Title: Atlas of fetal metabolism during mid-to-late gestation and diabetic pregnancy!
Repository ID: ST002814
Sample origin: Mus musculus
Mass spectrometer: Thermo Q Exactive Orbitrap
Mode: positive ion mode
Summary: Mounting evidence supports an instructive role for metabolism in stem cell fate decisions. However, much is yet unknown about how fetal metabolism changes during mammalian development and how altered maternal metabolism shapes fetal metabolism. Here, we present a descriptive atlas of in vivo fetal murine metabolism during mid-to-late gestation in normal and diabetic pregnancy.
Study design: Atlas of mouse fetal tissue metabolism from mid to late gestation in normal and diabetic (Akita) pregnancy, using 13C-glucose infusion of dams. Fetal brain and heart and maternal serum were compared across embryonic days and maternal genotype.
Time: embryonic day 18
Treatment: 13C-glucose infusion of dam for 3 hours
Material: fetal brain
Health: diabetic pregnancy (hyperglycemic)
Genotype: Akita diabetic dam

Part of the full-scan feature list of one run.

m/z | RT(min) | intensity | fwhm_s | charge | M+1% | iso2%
239.964 | 15.12 | 9.8e3 | 210 | - | - | -
437.924 | 15.12 | 8.2e3 | 158 | - | - | -
304.936 | 15.12 | 8.0e3 | 199 | - | - | -
240.048 | 15.12 | 6.5e3 | 172 | - | - | -
141.051 | 15.18 | 4.3e4 | 243 | - | - | -
198.001 | 15.18 | 3.3e4 | 168 | - | - | -
250.994 | 15.18 | 2.8e4 | 165 | - | - | -
174.001 | 15.18 | 1.5e4 | 150 | - | - | -
311.944 | 15.18 | 9.4e3 | 161 | - | - | -
247.982 | 15.18 | 8.5e3 | 186 | - | - | -
453.902 | 15.18 | 8.3e3 | 154 | - | - | -
432.886 | 15.18 | 7.1e3 | 168 | - | - | -
325.960 | 15.18 | 6.4e3 | 53 | - | - | -
454.869 | 15.18 | 5.5e3 | 182 | - | - | -
155.990 | 15.18 | 5.4e3 | 84 | - | - | -
223.980 | 15.18 | 5.2e3 | 112 | - | - | -
245.020 | 15.18 | 5.2e3 | 52 | - | - | -
235.977 | 15.18 | 4.5e3 | 45 | - | - | -
259.962 | 15.18 | 4.3e3 | 45 | - | - | -
152.070 | 15.18 | 4.0e3 | 24 | - | - | -
92.071 | 15.18 | 4.0e3 | 35 | - | - | -
192.159 | 15.18 | 3.7e3 | 21 | - | - | -
351.937 | 15.24 | 3.0e4 | 164 | - | - | -
233.967 | 15.24 | 1.5e4 | 161 | - | - | -
173.017 | 15.24 | 1.4e4 | 150 | - | - | -
290.034 | 15.24 | 1.3e4 | 206 | - | - | -
294.025 | 15.24 | 6.7e3 | 151 | - | - | -
260.997 | 15.24 | 6.2e3 | 70 | - | - | -
352.971 | 15.24 | 5.9e3 | 115 | - | - | -
277.957 | 15.29 | 1.1e4 | 119 | - | - | -
256.983 | 15.29 | 8.7e3 | 206 | - | - | -
337.940 | 15.29 | 5.9e3 | 66 | - | - | -
156.003 | 15.29 | 5.6e3 | 73 | - | - | -
375.925 | 15.29 | 4.8e3 | 53 | - | - | -
193.143 | 15.29 | 4.2e3 | 31 | - | - | -
450.009 | 15.29 | 4.1e3 | 56 | - | - | -
251.978 | 15.35 | 1.9e4 | 165 | - | - | -
452.880 | 15.35 | 1.0e4 | 129 | - | - | -
157.028 | 15.35 | 1.0e4 | 390 | - | - | -
269.004 | 15.35 | 9.5e3 | 137 | - | - | -
216.048 | 15.35 | 7.7e3 | 179 | - | - | -
199.980 | 15.35 | 6.6e3 | 112 | - | - | -
212.060 | 15.41 | 4.1e4 | 90 | - | - | -
313.954 | 15.41 | 4.9e3 | 92 | - | - | -
194.098 | 15.41 | 4.6e3 | 27 | - | - | -
197.017 | 15.46 | 6.1e4 | 168 | - | - | -
212.014 | 15.46 | 3.6e4 | 21 | - | - | -
180.003 | 15.46 | 4.7e3 | 38 | - | - | -
240.170 | 15.46 | 4.6e3 | 112 | - | - | -
226.179 | 15.46 | 4.2e3 | 31 | - | - | -
274.943 | 15.52 | 1.5e4 | 154 | - | - | -
300.922 | 15.52 | 1.0e4 | 122 | - | - | -
206.102 | 15.52 | 4.3e3 | 73 | - | - | -
227.200 | 15.52 | 4.1e3 | 31 | - | - | -
219.971 | 15.52 | 3.9e3 | 35 | - | - | -
209.069 | 15.58 | 3.7e4 | 189 | - | - | -
159.168 | 15.58 | 7.8e3 | 59 | - | - | -
118.072 | 15.58 | 5.9e3 | 83 | - | - | -
437.898 | 15.58 | 5.5e3 | 97 | - | - | -
212.121 | 15.64 | 5.8e3 | 31 | - | - | -
400.882 | 15.64 | 5.1e3 | 42 | - | - | -
297.960 | 15.69 | 3.0e4 | 196 | - | - | -
438.839 | 15.69 | 7.9e3 | 90 | - | - | -
356.005 | 15.69 | 6.8e3 | 119 | - | - | -
164.136 | 15.69 | 5.6e3 | 101 | - | - | -
158.165 | 15.75 | 8.7e4 | 62 | - | - | -
273.960 | 15.75 | 4.2e4 | 147 | - | - | -
374.903 | 15.75 | 2.5e4 | 133 | - | - | -
418.892 | 15.75 | 2.2e4 | 129 | - | - | -
212.053 | 15.75 | 1.2e4 | 108 | - | - | -
178.903 | 15.75 | 7.0e3 | 213 | - | - | -
220.919 | 15.75 | 5.9e3 | 115 | - | - | -
538.839 | 15.75 | 4.5e3 | 28 | - | - | -
299.956 | 15.75 | 4.2e3 | 34 | - | - | -
211.169 | 15.75 | 4.2e3 | 55 | - | - | -
120.972 | 15.81 | 5.1e4 | 206 | 1 | 12 | 12
203.956 | 15.81 | 3.8e4 | 206 | - | - | -
202.068 | 15.81 | 1.7e4 | 203 | - | - | -
96.958 | 15.81 | 1.5e4 | 220 | - | - | -
199.996 | 15.81 | 1.2e4 | 143 | - | - | -
196.967 | 15.81 | 1.1e4 | 94 | - | - | -
215.973 | 15.81 | 1.0e4 | 101 | - | - | -
261.945 | 15.81 | 6.8e3 | 189 | - | - | -
162.929 | 15.87 | 5.0e4 | 136 | - | - | -
219.983 | 15.87 | 3.5e4 | 125 | - | - | -
195.983 | 15.87 | 2.5e4 | 108 | - | - | -
202.918 | 15.87 | 7.7e3 | 94 | - | - | -
251.054 | 15.87 | 7.5e3 | 132 | - | - | -
118.120 | 15.87 | 6.4e3 | 206 | - | - | -
288.195 | 15.87 | 4.7e3 | 31 | - | - | -
378.873 | 15.92 | 9.6e3 | 48 | - | - | -
178.968 | 15.92 | 8.0e3 | 97 | - | - | -
359.921 | 15.92 | 7.8e3 | 104 | - | - | -
160.901 | 15.92 | 6.4e3 | 41 | - | - | -
335.157 | 15.92 | 6.2e3 | 132 | - | - | -
419.892 | 15.92 | 5.3e3 | 48 | - | - | -
215.157 | 15.92 | 3.6e3 | 31 | - | - | -
212.175 | 15.98 | 3.2e4 | 69 | - | - | -
340.915 | 15.98 | 2.2e4 | 69 | - | - | -
198.962 | 15.98 | 7.1e3 | 56 | - | - | -
180.904 | 15.98 | 6.2e3 | 83 | - | - | -
266.914 | 15.98 | 6.1e3 | 38 | - | - | -
252.049 | 15.98 | 5.9e3 | 125 | - | - | -
296.925 | 16.04 | 2.8e4 | 79 | - | - | -
384.905 | 16.04 | 8.2e3 | 62 | - | - | -
102.013 | 16.04 | 6.4e3 | 161 | - | - | -
536.862 | 16.04 | 5.5e3 | 48 | - | - | -
161.081 | 16.04 | 5.1e3 | 41 | - | - | -
218.895 | 16.10 | 1.3e4 | 76 | - | - | -
166.975 | 16.10 | 1.2e4 | 83 | - | - | -
84.081 | 16.10 | 5.0e3 | 24 | - | - | -
136.950 | 16.16 | 2.3e4 | 122 | - | - | -
126.053 | 16.16 | 2.0e4 | 83 | - | - | -
406.887 | 16.16 | 1.8e4 | 45 | - | - | -
422.864 | 16.16 | 1.4e4 | 66 | - | - | -
260.912 | 16.16 | 7.7e3 | 59 | - | - | -
458.885 | 16.16 | 7.2e3 | 41 | - | - | -
222.946 | 16.16 | 7.1e3 | 94 | - | - | -
240.918 | 16.16 | 6.3e3 | 56 | - | - | -
214.180 | 16.16 | 4.6e3 | 31 | - | - | -
225.123 | 16.16 | 4.4e3 | 17 | - | - | -
137.096 | 16.16 | 4.2e3 | 21 | - | - | -
256.058 | 16.21 | 3.5e4 | 97 | - | - | -
218.948 | 16.21 | 3.0e4 | 52 | - | - | -
362.897 | 16.21 | 2.0e4 | 45 | - | - | -
212.033 | 16.21 | 1.5e4 | 90 | - | - | -
340.041 | 16.21 | 1.1e4 | 52 | - | - | -
524.856 | 16.21 | 1.0e4 | 45 | - | - | -
159.995 | 16.21 | 1.0e4 | 48 | - | - | -
306.928 | 16.21 | 8.8e3 | 52 | - | - | -
462.857 | 16.21 | 7.4e3 | 38 | - | - | -
284.866 | 16.21 | 6.9e3 | 38 | - | - | -
264.933 | 16.21 | 6.8e3 | 41 | - | - | -
242.910 | 16.21 | 6.6e3 | 35 | - | - | -
215.076 | 16.21 | 6.6e3 | 203 | - | - | -
140.959 | 16.21 | 5.6e3 | 189 | - | - | -
188.027 | 16.21 | 5.0e3 | 35 | - | - | -
159.102 | 16.21 | 4.2e3 | 41 | - | - | -
202.921 | 16.27 | 1.0e5 | 55 | - | - | -
186.944 | 16.27 | 9.3e4 | 55 | 1 | 13 | 15
164.930 | 16.27 | 4.3e4 | 62 | - | - | -
186.912 | 16.27 | 1.9e4 | 49 | - | - | -
296.051 | 16.27 | 1.7e4 | 55 | - | - | -
262.938 | 16.27 | 9.9e3 | 59 | - | - | -
204.922 | 16.27 | 7.6e3 | 41 | - | - | -
298.921 | 16.27 | 7.3e3 | 69 | - | - | -
280.911 | 16.27 | 7.2e3 | 34 | - | - | -
384.879 | 16.27 | 7.0e3 | 20 | - | - | -
528.828 | 16.27 | 6.8e3 | 31 | - | - | -
490.869 | 16.27 | 6.7e3 | 21 | - | - | -
246.923 | 16.27 | 5.2e3 | 28 | - | - | -
225.967 | 16.27 | 5.1e3 | 28 | - | - | -
226.936 | 16.33 | 7.3e4 | 45 | 1 | 12 | 14
268.893 | 16.33 | 6.0e4 | 45 | - | - | -
140.971 | 16.33 | 5.5e4 | 69 | - | - | -
292.908 | 16.33 | 5.3e4 | 27 | - | - | -
308.885 | 16.33 | 3.3e4 | 27 | - | - | -
228.951 | 16.33 | 1.9e4 | 66 | - | - | -
184.961 | 16.33 | 1.5e4 | 69 | - | - | -
362.022 | 16.33 | 1.2e4 | 48 | - | - | -
284.920 | 16.33 | 1.1e4 | 38 | - | - | -
328.909 | 16.33 | 1.0e4 | 34 | - | - | -
450.850 | 16.33 | 9.2e3 | 17 | - | - | -
294.905 | 16.33 | 8.5e3 | 14 | - | - | -
424.022 | 16.33 | 7.2e3 | 14 | - | - | -
331.002 | 16.33 | 4.9e3 | 17 | - | - | -
484.894 | 16.38 | 4.6e4 | 24 | - | - | -
206.943 | 16.38 | 4.3e4 | 35 | - | - | -
358.879 | 16.38 | 3.9e4 | 21 | - | - | -
180.964 | 16.38 | 2.6e4 | 35 | - | - | -
312.906 | 16.38 | 2.5e4 | 24 | - | - | -
398.872 | 16.38 | 2.5e4 | 27 | - | - | -
464.844 | 16.38 | 2.4e4 | 24 | - | - | -
250.933 | 16.38 | 2.4e4 | 34 | - | - | -
374.856 | 16.38 | 2.3e4 | 24 | - | - | -
226.904 | 16.38 | 2.0e4 | 27 | - | - | -
414.849 | 16.38 | 1.7e4 | 24 | - | - | -
530.813 | 16.38 | 1.6e4 | 17 | - | - | -
266.896 | 16.38 | 1.3e4 | 24 | - | - | -
402.015 | 16.38 | 1.0e4 | 24 | - | - | -
306.901 | 16.38 | 9.6e3 | 21 | - | - | -
480.820 | 16.38 | 8.7e3 | 21 | - | - | -
378.879 | 16.44 | 2.0e4 | 21 | - | - | -
356.896 | 16.44 | 1.6e4 | 24 | - | - | -
286.928 | 16.44 | 1.1e4 | 24 | - | - | -
546.791 | 16.44 | 1.0e4 | 17 | - | - | -
570.808 | 16.44 | 9.4e3 | 21 | - | - | -
506.851 | 16.44 | 7.9e3 | 14 | - | - | -
440.876 | 16.44 | 7.4e3 | 58 | - | - | -
195.142 | 16.44 | 6.7e3 | 93 | - | - | -
444.850 | 16.50 | 1.2e4 | 21 | - | - | -
536.164 | 16.50 | 5.9e3 | 90 | - | - | -
380.899 | 16.56 | 1.7e5 | 28 | 1 | 5 | -
340.881 | 16.56 | 1.5e5 | 28 | - | - | -
526.882 | 16.56 | 1.5e5 | 28 | 1 | 7 | 4
402.882 | 16.56 | 1.2e5 | 28 | - | - | -
632.846 | 16.56 | 1.1e5 | 21 | 1 | 9 | -
716.828 | 16.56 | 1.0e5 | 21 | 1 | 10 | -
548.864 | 16.56 | 1.0e5 | 21 | 1 | 11 | -
486.864 | 16.56 | 9.7e4 | 24 | - | - | -
424.863 | 16.56 | 8.0e4 | 24 | - | - | -
800.810 | 16.56 | 7.9e4 | 21 | 1 | 13 | -
380.874 | 16.56 | 7.7e4 | 24 | - | - | -
464.882 | 16.56 | 7.4e4 | 28 | - | - | -
570.846 | 16.56 | 7.1e4 | 21 | - | - | -
446.845 | 16.56 | 7.0e4 | 21 | - | - | -
610.864 | 16.56 | 6.3e4 | 21 | - | - | -
654.828 | 16.56 | 6.2e4 | 21 | - | - | -
884.793 | 16.56 | 6.1e4 | 21 | - | - | -
694.846 | 16.56 | 5.5e4 | 21 | - | - | -
252.928 | 16.56 | 4.8e4 | 28 | - | - | -
968.775 | 16.56 | 4.2e4 | 17 | - | - | -
674.837 | 16.56 | 4.2e4 | 21 | - | - | -
676.810 | 16.56 | 4.0e4 | 21 | - | - | -
758.819 | 16.56 | 3.9e4 | 17 | - | - | -
592.827 | 16.56 | 3.9e4 | 21 | - | - | -
621.855 | 16.56 | 3.7e4 | 18 | - | - | -
738.810 | 16.56 | 3.6e4 | 21 | - | - | -
778.829 | 16.56 | 3.5e4 | 21 | - | - | -
842.802 | 16.56 | 3.5e4 | 14 | - | - | -
685.828 | 16.56 | 3.3e4 | 18 | - | - | -
663.846 | 16.56 | 3.3e4 | 21 | - | - | -
705.837 | 16.56 | 3.3e4 | 21 | - | - | -
442.900 | 16.56 | 3.3e4 | 28 | - | - | -
822.792 | 16.56 | 3.0e4 | 21 | - | - | -
508.846 | 16.56 | 2.9e4 | 24 | - | - | -
590.855 | 16.56 | 2.7e4 | 21 | - | - | -
643.837 | 16.56 | 2.7e4 | 18 | - | - | -
727.819 | 16.56 | 2.7e4 | 14 | - | - | -
601.846 | 16.56 | 2.7e4 | 18 | - | - | -
486.838 | 16.56 | 2.6e4 | 21 | - | - | -
811.801 | 16.56 | 2.6e4 | 14 | - | - | -
906.774 | 16.56 | 2.5e4 | 21 | - | - | -
747.828 | 16.56 | 2.5e4 | 18 | - | - | -
552.809 | 16.56 | 2.5e4 | 21 | - | - | -
208.938 | 16.56 | 2.4e4 | 31 | - | - | -
614.811 | 16.56 | 2.4e4 | 24 | - | - | -
698.792 | 16.56 | 2.3e4 | 24 | - | - | -
769.810 | 16.56 | 2.3e4 | 14 | - | - | -
926.785 | 16.56 | 2.3e4 | 14 | - | - | -
789.819 | 16.56 | 2.2e4 | 14 | - | - | -
530.830 | 16.56 | 2.1e4 | 17 | - | - | -
853.793 | 16.56 | 2.1e4 | 14 | - | - | -
579.864 | 16.56 | 1.9e4 | 18 | - | - | -
895.784 | 16.56 | 1.7e4 | 14 | - | - | -
559.855 | 16.56 | 1.6e4 | 18 | - | - | -
696.818 | 16.56 | 1.5e4 | 14 | - | - | -
358.892 | 16.56 | 1.5e4 | 18 | - | - | -
873.803 | 16.56 | 1.5e4 | 14 | - | - | -
937.774 | 16.56 | 1.5e4 | 14 | - | - | -
831.811 | 16.56 | 1.5e4 | 14 | - | - | -
862.811 | 16.56 | 1.4e4 | 18 | - | - | -
782.775 | 16.56 | 1.4e4 | 21 | - | - | -
946.796 | 16.56 | 1.4e4 | 21 | - | - | -
780.801 | 16.56 | 1.3e4 | 14 | - | - | -
612.837 | 16.56 | 1.3e4 | 14 | - | - | -
216.066 | 16.56 | 1.3e4 | 76 | - | - | -
636.792 | 16.56 | 1.2e4 | 14 | - | - | -
979.766 | 16.56 | 1.2e4 | 14 | - | - | -
760.792 | 16.56 | 1.2e4 | 18 | - | - | -
990.756 | 16.56 | 1.1e4 | 14 | - | - | -
405.199 | 16.56 | 1.1e4 | 153 | - | - | -
720.774 | 16.56 | 8.7e3 | 14 | - | - | -
142.123 | 16.56 | 7.2e3 | 244 | - | - | -
226.097 | 16.56 | 5.5e3 | 139 | - | - | -
164.136 | 16.56 | 5.4e3 | 31 | - | - | -
278.211 | 16.56 | 5.1e3 | 83 | - | - | -
358.918 | 16.61 | 1.0e5 | 31 | - | - | -
136.021 | 16.61 | 5.2e4 | 183 | - | - | -
212.935 | 16.61 | 4.3e4 | 28 | - | - | -
724.815 | 16.61 | 1.9e4 | 14 | - | - | -
128.914 | 16.61 | 1.9e4 | 17 | - | - | -
850.789 | 16.61 | 1.3e4 | 14 | - | - | -
934.771 | 16.61 | 1.3e4 | 14 | - | - | -
892.780 | 16.61 | 1.2e4 | 17 | - | - | -
777.797 | 16.61 | 1.2e4 | 17 | - | - | -
257.149 | 16.61 | 1.1e4 | 83 | - | - | -
861.779 | 16.61 | 1.0e4 | 14 | - | - | -
903.771 | 16.61 | 9.0e3 | 14 | - | - | -
128.958 | 16.61 | 8.7e3 | 21 | - | - | -
113.096 | 16.61 | 5.7e3 | 83 | - | - | -
128.947 | 16.61 | 5.6e3 | 14 | - | - | -
106.972 | 16.68 | 1.5e5 | 21 | - | - | -
274.935 | 16.68 | 1.1e5 | 34 | - | - | -
142.005 | 16.68 | 2.7e4 | 80 | - | - | -
640.833 | 16.68 | 2.1e4 | 14 | - | - | -
105.043 | 16.68 | 1.9e4 | 28 | - | - | -
766.806 | 16.68 | 1.9e4 | 14 | - | - | -
900.767 | 16.68 | 1.9e4 | 14 | - | - | -
808.797 | 16.68 | 1.8e4 | 14 | - | - | -
682.823 | 16.68 | 1.6e4 | 17 | - | - | -
735.805 | 16.68 | 1.6e4 | 17 | - | - | -
671.832 | 16.68 | 1.5e4 | 14 | - | - | -
713.824 | 16.68 | 1.4e4 | 17 | - | - | -
147.998 | 16.68 | 1.3e4 | 21 | - | - | -
755.815 | 16.68 | 1.2e4 | 17 | - | - | -
598.841 | 16.68 | 1.2e4 | 17 | - | - | -
168.969 | 16.68 | 7.8e3 | 17 | - | - | -
168.938 | 16.68 | 6.8e3 | 24 | - | - | -
168.953 | 16.68 | 6.7e3 | 24 | - | - | -
542.856 | 16.73 | 5.1e4 | 17 | - | - | -
732.802 | 16.73 | 3.9e4 | 14 | - | - | -
648.820 | 16.73 | 3.8e4 | 17 | - | - | -
564.838 | 16.73 | 3.7e4 | 14 | - | - | -
418.855 | 16.73 | 2.9e4 | 14 | - | - | -
502.838 | 16.73 | 2.9e4 | 14 | - | - | -
396.847 | 16.73 | 2.9e4 | 14 | - | - | -
816.784 | 16.73 | 2.6e4 | 14 | - | - | -
480.856 | 16.73 | 2.3e4 | 14 | - | - | -
462.819 | 16.73 | 2.2e4 | 14 | - | - | -
670.801 | 16.73 | 2.2e4 | 17 | - | - | -
586.820 | 16.73 | 2.1e4 | 14 | - | - | -
626.838 | 16.73 | 2.1e4 | 14 | - | - | -
710.820 | 16.73 | 1.8e4 | 21 | - | - | -
84.912 | 16.73 | 1.4e4 | 28 | - | - | -
692.784 | 16.73 | 1.3e4 | 14 | - | - | -
714.767 | 16.73 | 9.9e3 | 14 | - | - | -
312.891 | 16.79 | 1.1e5 | 13 | - | - | -
290.883 | 16.79 | 9.6e4 | 17 | - | - | -
334.873 | 16.79 | 8.4e4 | 17 | - | - | -
396.873 | 16.79 | 5.8e4 | 17 | - | - | -
356.855 | 16.79 | 4.4e4 | 17 | - | - | -
186.918 | 16.79 | 2.9e4 | 17 | - | - | -
374.892 | 16.79 | 2.7e4 | 17 | - | - | -
268.902 | 16.79 | 2.3e4 | 17 | - | - | -
458.874 | 16.79 | 1.9e4 | 14 | - | - | -
144.973 | 16.79 | 1.6e4 | 20 | - | - | -
228.006 | 16.79 | 9.2e3 | 24 | - | - | -
328.865 | 16.84 | 8.0e4 | 17 | - | - | -
306.857 | 16.84 | 6.2e4 | 14 | - | - | -
350.847 | 16.84 | 6.2e4 | 14 | - | - | -
558.830 | 16.84 | 4.7e4 | 14 | - | - | -
412.847 | 16.84 | 4.4e4 | 14 | - | - | -
228.909 | 16.84 | 4.1e4 | 17 | - | - | -
290.909 | 16.84 | 3.9e4 | 17 | - | - | -
308.881 | 16.84 | 8.2e3 | 17 | - | - | -
266.865 | 16.90 | 1.6e5 | 17 | - | - | -
202.892 | 16.90 | 5.7e4 | 31 | - | - | -
366.821 | 16.90 | 5.5e4 | 17 | - | - | -
322.831 | 16.90 | 5.1e4 | 20 | - | - | -
306.883 | 16.90 | 5.0e4 | 27 | - | - | -
574.804 | 16.90 | 4.7e4 | 13 | - | - | -
428.821 | 16.90 | 4.7e4 | 17 | - | - | -
712.715 | 16.90 | 2.4e4 | 14 | - | - | -
268.863 | 16.90 | 2.2e4 | 13 | - | - | -
528.777 | 16.90 | 1.9e4 | 14 | - | - | -
388.803 | 16.90 | 1.8e4 | 13 | - | - | -
272.032 | 16.90 | 1.7e4 | 38 | - | - | -
144.933 | 16.90 | 1.1e4 | 17 | - | - | -
284.875 | 16.90 | 1.1e4 | 17 | - | - | -
324.829 | 16.90 | 8.4e3 | 42 | - | - | -
282.839 | 16.96 | 1.7e5 | 45 | - | - | -
122.946 | 16.96 | 1.4e5 | 35 | - | - | -
344.839 | 16.96 | 8.3e4 | 42 | - | - | -
444.795 | 16.96 | 5.0e4 | 52 | - | - | -
244.883 | 16.96 | 4.5e4 | 20 | - | - | -
80.954 | 16.96 | 4.3e4 | 35 | - | - | -
590.778 | 16.96 | 4.3e4 | 17 | - | - | -
284.837 | 16.96 | 3.5e4 | 45 | - | - | -
628.734 | 16.96 | 3.4e4 | 17 | - | - | -
728.689 | 16.96 | 2.8e4 | 38 | - | - | -
160.847 | 16.96 | 2.4e4 | 20 | - | - | -
406.839 | 16.96 | 2.3e4 | 28 | - | - | -
160.955 | 16.96 | 1.9e4 | 24 | - | - | -
346.837 | 16.96 | 1.9e4 | 20 | - | - | -
730.689 | 16.96 | 1.3e4 | 38 | - | - | -
466.777 | 16.96 | 1.2e4 | 45 | - | - | -
630.732 | 16.96 | 1.2e4 | 38 | - | - | -
790.689 | 16.96 | 1.1e4 | 45 | - | - | -
666.689 | 16.96 | 1.0e4 | 45 | - | - | -
124.944 | 16.96 | 9.9e3 | 27 | - | - | -
260.857 | 17.02 | 1.8e5 | 31 | - | - | -
218.866 | 17.02 | 8.9e4 | 28 | - | - | -
606.752 | 17.02 | 5.0e4 | 48 | - | - | -
382.795 | 17.02 | 4.4e4 | 52 | - | - | -
644.707 | 17.02 | 4.1e4 | 48 | 1 | 26 | 48
506.796 | 17.02 | 2.6e4 | 48 | - | - | -
544.752 | 17.02 | 2.3e4 | 52 | - | - | -
94.954 | 17.02 | 2.1e4 | 28 | - | - | -
212.105 | 17.02 | 2.0e4 | 42 | - | - | -
608.750 | 17.02 | 1.9e4 | 45 | - | - | -
706.707 | 17.02 | 1.9e4 | 48 | - | - | -
187.073 | 17.02 | 1.7e4 | 31 | - | - | -
828.645 | 17.02 | 1.6e4 | 38 | - | - | -
446.793 | 17.02 | 1.4e4 | 55 | - | - | -
222.901 | 17.02 | 1.4e4 | 21 | - | - | -
928.602 | 17.02 | 1.4e4 | 31 | - | - | -
94.933 | 17.02 | 1.2e4 | 21 | - | - | -
164.897 | 17.02 | 1.2e4 | 28 | - | - | -
766.644 | 17.02 | 1.2e4 | 45 | - | - | -
157.979 | 17.02 | 1.1e4 | 76 | - | - | -
726.684 | 17.02 | 9.8e3 | 31 | - | - | -
930.600 | 17.02 | 9.3e3 | 27 | - | - | -
602.716 | 17.02 | 8.2e3 | 34 | - | - | -
676.706 | 17.02 | 8.1e3 | 24 | - | - | -
694.684 | 17.02 | 7.6e3 | 41 | - | - | -
250.006 | 17.02 | 7.4e3 | 31 | - | - | -
298.813 | 17.07 | 1.9e5 | 48 | - | - | -
338.831 | 17.07 | 1.6e5 | 21 | - | - | -
360.813 | 17.07 | 1.2e5 | 52 | - | - | -
